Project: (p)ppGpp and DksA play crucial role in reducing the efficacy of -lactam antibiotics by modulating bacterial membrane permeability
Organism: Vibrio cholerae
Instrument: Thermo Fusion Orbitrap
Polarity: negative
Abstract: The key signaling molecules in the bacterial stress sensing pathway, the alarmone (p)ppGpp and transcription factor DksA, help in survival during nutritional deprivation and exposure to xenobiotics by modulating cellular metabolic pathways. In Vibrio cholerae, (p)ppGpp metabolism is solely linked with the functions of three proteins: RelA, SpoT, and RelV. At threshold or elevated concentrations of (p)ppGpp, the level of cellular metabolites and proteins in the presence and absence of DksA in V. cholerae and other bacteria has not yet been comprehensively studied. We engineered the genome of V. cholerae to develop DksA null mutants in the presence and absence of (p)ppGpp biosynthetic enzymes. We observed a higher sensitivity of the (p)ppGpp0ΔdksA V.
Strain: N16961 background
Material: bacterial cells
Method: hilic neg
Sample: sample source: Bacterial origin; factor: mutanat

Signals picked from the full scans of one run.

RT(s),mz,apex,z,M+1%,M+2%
328,277.842,1.6e4,-,-,-
328,300.825,1.5e4,-,-,-
328,198.965,1.4e4,-,-,-
328,226.892,1.1e4,-,-,-
328,264.866,1.1e4,-,-,-
328,197.007,1.0e4,-,-,-
328,376.755,1.0e4,-,-,-
328,302.822,9.9e3,-,-,-
328,150.980,9.4e3,-,-,-
328,966.516,9.2e3,2,85,-
328,888.968,9.1e3,2,106,-
328,174.959,8.7e3,-,-,-
328,227.033,8.7e3,-,-,-
328,324.869,8.5e3,-,-,-
328,220.996,7.7e3,-,-,-
328,284.851,7.3e3,-,-,-
328,136.863,6.2e3,-,-,-
328,374.757,5.5e3,-,-,-
329,242.052,2.5e4,-,-,-
329,239.077,1.7e4,-,-,-
329,225.062,1.5e4,-,-,-
329,214.049,1.3e4,-,-,-
329,326.146,1.0e4,-,-,-
329,134.028,9.7e3,-,-,-
329,280.812,9.2e3,-,-,-
329,190.004,7.9e3,-,-,-
329,159.030,6.1e3,-,-,-
329,324.914,5.2e3,-,-,-
329,125.900,4.8e3,-,-,-
329,334.898,4.6e3,-,-,-
331,202.987,4.8e4,1,8,-
331,508.655,4.4e4,2,41,-
331,113.024,2.9e4,-,-,-
331,143.035,2.4e4,-,-,-
331,522.671,1.7e4,2,52,-
331,276.989,1.5e4,-,-,-
331,923.000,1.5e4,1,77,-
331,253.999,1.4e4,-,-,-
331,261.979,1.1e4,-,-,-
331,282.809,1.0e4,-,-,-
331,169.877,8.0e3,-,-,-
331,359.120,7.1e3,-,-,-
331,255.997,6.8e3,-,-,-
331,200.033,5.9e3,-,-,-
331,230.924,5.5e3,-,-,-
331,326.111,5.4e3,-,-,-
331,85.004,5.2e3,-,-,-
333,161.045,3.9e4,-,-,-
333,205.083,2.7e4,-,-,-
333,238.801,9.1e3,-,-,-
333,278.044,8.9e3,-,-,-
333,224.166,8.3e3,-,-,-
333,298.757,7.9e3,-,-,-
333,304.856,7.9e3,-,-,-
333,496.651,5.7e3,-,-,-
335,218.006,1.9e4,-,-,-
335,192.959,1.7e4,-,-,-
335,143.915,1.1e4,-,-,-
335,338.775,9.8e3,-,-,-
335,187.010,9.8e3,-,-,-
335,256.156,9.4e3,-,-,-
335,314.885,8.8e3,-,-,-
335,338.929,8.4e3,-,-,-
335,212.033,7.5e3,-,-,-
335,159.066,7.4e3,-,-,-
335,136.863,6.6e3,-,-,-
335,112.999,5.9e3,-,-,-
335,470.609,5.6e3,-,-,-
335,121.039,5.4e3,-,-,-
335,296.760,5.1e3,-,-,-
335,356.742,5.0e3,-,-,-
336,203.056,4.5e4,-,-,-
336,344.183,3.9e4,-,-,-
336,201.026,3.9e4,1,17,18
336,203.104,1.8e4,-,-,-
336,318.976,9.2e3,-,-,-
336,163.040,8.8e3,-,-,-
336,240.952,8.7e3,-,-,-
336,123.028,7.3e3,-,-,-
336,306.853,7.0e3,-,-,-
336,194.956,6.5e3,-,-,-
336,95.025,5.0e3,-,-,-
338,388.664,8.6e3,-,-,-
338,360.823,6.8e3,-,-,-
338,328.901,6.6e3,-,-,-
338,178.841,6.6e3,-,-,-
338,300.754,5.1e3,-,-,-
338,394.680,4.7e3,-,-,-
338,112.040,4.7e3,-,-,-
338,398.674,4.6e3,-,-,-
340,256.903,3.5e4,-,-,-
340,188.056,2.8e4,-,-,-
340,227.937,2.7e4,-,-,-
340,332.833,1.6e4,-,-,-
340,330.836,1.5e4,-,-,-
340,85.029,1.5e4,-,-,-
340,150.002,1.3e4,-,-,-
340,103.040,1.3e4,-,-,-
340,258.919,1.3e4,-,-,-
340,404.768,9.6e3,-,-,-
340,332.851,8.8e3,-,-,-
340,406.765,8.6e3,-,-,-
340,229.952,8.1e3,-,-,-
340,362.820,7.4e3,-,-,-
340,241.181,6.4e3,-,-,-
340,172.958,6.3e3,-,-,-
340,480.698,6.0e3,-,-,-
340,390.791,6.0e3,-,-,-
340,220.961,5.9e3,-,-,-
340,288.888,5.6e3,-,-,-
340,316.859,5.3e3,-,-,-
340,354.878,4.8e3,-,-,-
340,374.687,4.7e3,-,-,-
342,182.970,2.3e4,-,-,-
342,174.992,1.4e4,-,-,-
342,258.900,1.4e4,-,-,-
342,244.083,1.3e4,-,-,-
342,240.929,1.1e4,-,-,-
342,218.947,1.1e4,-,-,-
342,280.948,1.0e4,-,-,-
342,316.728,8.7e3,-,-,-
342,248.812,7.1e3,-,-,-
342,193.035,6.0e3,-,-,-
342,231.979,5.1e3,-,-,-
342,464.724,4.8e3,-,-,-
342,300.965,4.7e3,-,-,-
344,344.791,1.0e4,-,-,-
344,378.228,5.6e3,-,-,-
344,324.742,5.4e3,-,-,-
344,412.708,5.2e3,-,-,-
345,223.001,2.9e4,-,-,-
345,165.040,2.6e4,-,-,-
345,296.934,1.7e4,-,-,-
345,236.971,1.4e4,-,-,-
345,312.734,1.2e4,-,-,-
345,314.980,1.0e4,-,-,-
345,240.798,1.0e4,-,-,-
345,134.926,9.9e3,-,-,-
345,130.051,9.6e3,-,-,-
345,275.054,9.2e3,-,-,-
345,370.851,6.2e3,-,-,-
345,453.600,6.2e3,-,-,-
345,352.945,6.1e3,-,-,-
345,180.840,5.8e3,-,-,-
345,155.071,5.6e3,-,-,-
345,204.034,5.1e3,-,-,-
347,234.976,3.2e4,-,-,-
347,118.969,1.4e4,-,-,-
347,368.836,1.0e4,-,-,-
347,286.890,9.7e3,-,-,-
347,264.843,7.8e3,-,-,-
347,280.888,6.8e3,-,-,-
347,336.778,6.6e3,-,-,-
347,118.041,6.4e3,-,-,-
347,213.150,6.2e3,-,-,-
347,99.045,5.8e3,-,-,-
347,404.747,5.4e3,-,-,-
347,158.970,5.1e3,-,-,-
347,93.009,5.0e3,-,-,-
347,277.087,5.0e3,-,-,-
347,136.862,4.9e3,-,-,-
347,304.773,4.7e3,-,-,-
347,232.837,4.6e3,-,-,-
349,116.972,4.4e4,-,-,-
349,134.943,3.1e4,-,-,-
349,192.088,2.6e4,-,-,-
349,188.936,2.4e4,-,-,-
349,295.034,1.6e4,-,-,-
349,212.981,1.5e4,-,-,-
349,331.011,1.3e4,-,-,-
349,368.967,1.2e4,-,-,-
349,320.747,9.8e3,-,-,-
349,322.744,9.4e3,-,-,-
349,346.789,8.8e3,-,-,-
349,296.919,8.7e3,-,-,-
349,436.753,5.3e3,-,-,-
349,162.940,4.8e3,-,-,-
349,239.067,4.7e3,-,-,-
351,243.062,2.2e4,-,-,-
351,254.968,1.1e4,-,-,-
351,318.835,8.0e3,-,-,-
351,352.862,6.8e3,-,-,-
351,159.965,6.7e3,-,-,-
351,132.067,6.7e3,-,-,-
351,417.572,6.0e3,-,-,-
351,396.677,5.8e3,-,-,-
351,159.992,5.7e3,-,-,-
351,368.893,5.6e3,-,-,-
351,155.046,5.3e3,-,-,-
351,392.880,5.3e3,-,-,-
351,224.824,5.3e3,-,-,-
351,153.030,5.3e3,-,-,-
351,472.607,5.0e3,-,-,-
351,85.004,4.8e3,-,-,-
351,320.804,4.7e3,-,-,-
351,340.773,4.6e3,-,-,-
352,205.083,3.2e4,-,-,-
352,203.056,3.1e4,-,-,-
352,316.152,2.1e4,-,-,-
352,439.585,1.6e4,-,-,-
